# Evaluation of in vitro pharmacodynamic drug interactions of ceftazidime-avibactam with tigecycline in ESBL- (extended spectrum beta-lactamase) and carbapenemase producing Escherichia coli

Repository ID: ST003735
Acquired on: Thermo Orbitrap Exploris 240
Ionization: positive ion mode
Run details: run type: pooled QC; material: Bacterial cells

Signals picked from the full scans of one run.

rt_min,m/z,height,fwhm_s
6.96,346.1970,3.4e6,6
6.96,116.0748,2.6e6,11
6.96,570.3125,1.4e6,4
6.96,744.4123,1.2e6,6
6.96,503.2707,1.1e6,5
6.96,359.1938,8.7e5,5
6.98,187.1075,3.3e6,20
6.98,240.1340,1.9e6,9
6.98,195.0874,1.6e6,13
6.98,240.1171,6.9e5,18
6.98,425.1792,6.8e5,16
7.00,366.1768,1.9e6,8
7.00,409.2054,1.7e6,12
7.00,442.1967,1.2e6,5
7.00,288.1915,6.0e5,12
7.01,275.1235,2.0e6,5
7.01,451.2181,1.0e6,6
7.01,513.2369,8.2e5,6
7.01,469.2034,6.1e5,9
7.01,103.0388,5.4e5,5
7.03,237.0867,6.1e6,10
7.04,495.2443,1.9e6,6
7.04,507.2444,1.5e6,18
7.04,177.1020,6.7e5,7
7.06,400.2187,1.7e6,8
7.06,491.2527,8.9e5,7
7.06,347.1710,5.4e5,10
7.07,281.1604,2.4e6,7
7.07,509.2601,1.2e6,5
7.07,431.2496,7.3e5,11
7.07,229.1427,6.3e5,7
7.09,378.1690,3.6e6,6
7.09,267.1337,1.4e6,7
7.09,599.3389,1.3e6,12
7.09,246.1446,1.2e6,7
7.09,310.1758,6.4e5,14
7.09,317.1815,5.7e5,7
7.11,382.1969,3.7e6,8
7.12,217.1181,1.1e6,19
7.12,417.1799,7.7e5,7
7.14,496.2872,1.9e6,9
7.14,566.2924,1.2e6,7
7.14,302.1819,1.1e6,6
7.14,286.1758,7.0e5,12
7.14,459.2558,6.3e5,6
7.14,339.1659,6.1e5,7
7.15,272.1967,5.8e6,6
7.15,399.2347,5.5e6,6
7.15,358.1605,2.3e6,5
7.15,104.0527,2.0e6,8
7.15,477.2371,9.7e5,10
7.15,173.0919,8.5e5,7
7.15,470.2604,8.4e5,7
7.17,371.2286,1.4e6,6
7.18,313.1214,1.9e6,6
7.18,230.0922,1.1e6,13
7.18,356.1450,7.7e5,8
7.20,513.2813,3.7e6,10
7.20,143.1177,3.2e6,5
7.20,171.1126,1.4e6,6
7.20,321.1684,1.1e6,6
7.20,463.2158,1.1e6,9
7.20,189.1168,6.8e5,12
7.20,228.4178,5.7e5,26
7.21,523.2392,1.5e6,5
7.23,557.2598,4.9e6,5
7.23,301.1153,1.1e6,6
7.23,71.0683,8.0e5,22
7.23,69.7839,7.5e5,6
7.24,70.0638,3.5e6,6
7.24,280.1311,2.1e6,6
7.24,220.1308,1.6e6,9
7.24,60.0432,9.2e5,9
7.24,622.3071,7.5e5,5
7.26,90.0548,1.7e6,35
7.26,568.2968,1.1e6,6
7.26,120.0653,9.6e5,68
7.26,572.4204,8.8e5,7
7.26,607.3075,7.4e5,6
7.29,329.1816,5.3e6,6
7.29,447.2445,4.3e6,6
7.29,692.3602,2.5e6,6
7.29,302.1707,1.0e6,22
7.29,489.2549,9.8e5,20
7.29,69.0697,9.1e5,3
7.29,350.1741,6.6e5,7
7.31,571.4169,2.5e6,9
7.31,260.1603,1.4e6,6
7.31,527.2816,1.3e6,23
7.31,360.1546,7.3e5,7
7.31,276.1339,7.0e5,4
7.31,746.4547,6.5e5,6
7.31,221.1407,6.3e5,9
7.31,158.0810,6.1e5,7
7.31,304.1863,5.5e5,7
7.32,272.1966,4.9e6,6
7.32,626.3497,4.2e6,5
7.32,452.1901,3.1e6,5
7.32,251.1136,1.5e6,6
7.32,357.2129,1.4e6,14
